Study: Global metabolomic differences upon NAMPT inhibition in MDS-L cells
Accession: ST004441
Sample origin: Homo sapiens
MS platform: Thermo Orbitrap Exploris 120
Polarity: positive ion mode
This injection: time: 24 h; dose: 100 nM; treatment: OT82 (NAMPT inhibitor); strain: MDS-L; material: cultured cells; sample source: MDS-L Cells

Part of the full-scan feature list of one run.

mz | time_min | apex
115.123 | 0.59 | 2.9e4
112.112 | 0.59 | 2.8e5
65.073 | 0.59 | 2.6e5
85.089 | 0.59 | 1.5e5
205.772 | 0.59 | 1.5e5
93.602 | 0.59 | 1.3e5
102.115 | 0.59 | 1.3e5
132.077 | 0.59 | 7.8e4
91.045 | 0.59 | 7.5e4
112.520 | 0.59 | 6.0e4
103.053 | 0.59 | 4.6e4
305.148 | 0.60 | 3.2e5
147.113 | 0.60 | 2.4e5
133.097 | 0.60 | 7.7e4
298.097 | 0.60 | 6.7e4
130.142 | 0.60 | 4.5e4
204.957 | 0.61 | 3.0e5
253.910 | 0.61 | 2.0e5
306.895 | 0.61 | 1.5e5
225.915 | 0.61 | 1.4e5
236.907 | 0.61 | 1.1e5
156.077 | 0.61 | 1.0e5
238.907 | 0.61 | 9.1e4
349.892 | 0.61 | 9.0e4
307.892 | 0.61 | 8.0e4
621.842 | 0.61 | 3.4e4
173.079 | 0.61 | 3.3e4
304.894 | 0.61 | 2.8e5
372.882 | 0.61 | 1.3e5
275.891 | 0.61 | 1.3e5
540.890 | 0.61 | 8.7e4
442.870 | 0.61 | 8.7e4
374.882 | 0.61 | 8.3e4
191.077 | 0.61 | 7.9e4
308.890 | 0.61 | 5.2e4
341.933 | 0.61 | 4.2e4
206.954 | 0.61 | 3.6e4
408.919 | 0.62 | 3.6e5
476.907 | 0.62 | 2.7e5
218.186 | 0.62 | 1.8e5
657.873 | 0.62 | 1.6e5
440.869 | 0.62 | 1.6e5
140.068 | 0.62 | 1.5e5
160.968 | 0.62 | 1.5e5
177.061 | 0.62 | 7.2e4
327.051 | 0.62 | 5.7e4
510.857 | 0.62 | 5.7e4
169.095 | 0.62 | 4.7e4
848.794 | 0.62 | 4.6e4
441.189 | 0.62 | 3.3e5
193.131 | 0.62 | 1.7e5
753.333 | 0.62 | 1.6e5
689.864 | 0.62 | 1.0e5
929.822 | 0.62 | 9.9e4
493.202 | 0.62 | 9.8e4
472.902 | 0.62 | 9.5e4
767.841 | 0.62 | 8.7e4
791.846 | 0.62 | 8.6e4
623.880 | 0.62 | 8.0e4
156.042 | 0.62 | 6.1e4
182.079 | 0.62 | 5.9e4
168.063 | 0.62 | 5.2e4
178.059 | 0.62 | 4.9e4
224.128 | 0.62 | 4.0e4
949.309 | 0.62 | 2.9e5
168.147 | 0.62 | 2.8e5
612.882 | 0.62 | 2.6e5
185.042 | 0.62 | 2.4e5
567.390 | 0.62 | 2.1e5
680.869 | 0.62 | 2.1e5
691.867 | 0.62 | 1.9e5
956.794 | 0.62 | 1.7e5
748.857 | 0.62 | 1.6e5
725.860 | 0.62 | 1.5e5
895.828 | 0.62 | 1.4e5
889.308 | 0.62 | 1.4e5
788.826 | 0.62 | 1.2e5
532.895 | 0.62 | 1.1e5
256.962 | 0.62 | 1.1e5
828.342 | 0.62 | 1.0e5
293.151 | 0.62 | 9.5e4
202.228 | 0.62 | 8.4e4
383.204 | 0.62 | 8.2e4
195.063 | 0.62 | 7.8e4
825.839 | 0.62 | 7.4e4
273.945 | 0.62 | 7.4e4
270.978 | 0.62 | 7.0e4
775.829 | 0.62 | 6.5e4
209.078 | 0.62 | 6.1e4
843.815 | 0.62 | 5.7e4
340.932 | 0.63 | 4.1e5
888.806 | 0.63 | 3.9e5
915.315 | 0.63 | 3.6e5
684.844 | 0.63 | 3.4e5
820.819 | 0.63 | 3.4e5
258.899 | 0.63 | 2.8e5
544.895 | 0.63 | 2.7e5
759.854 | 0.63 | 2.2e5
793.848 | 0.63 | 1.8e5
462.862 | 0.63 | 1.8e5
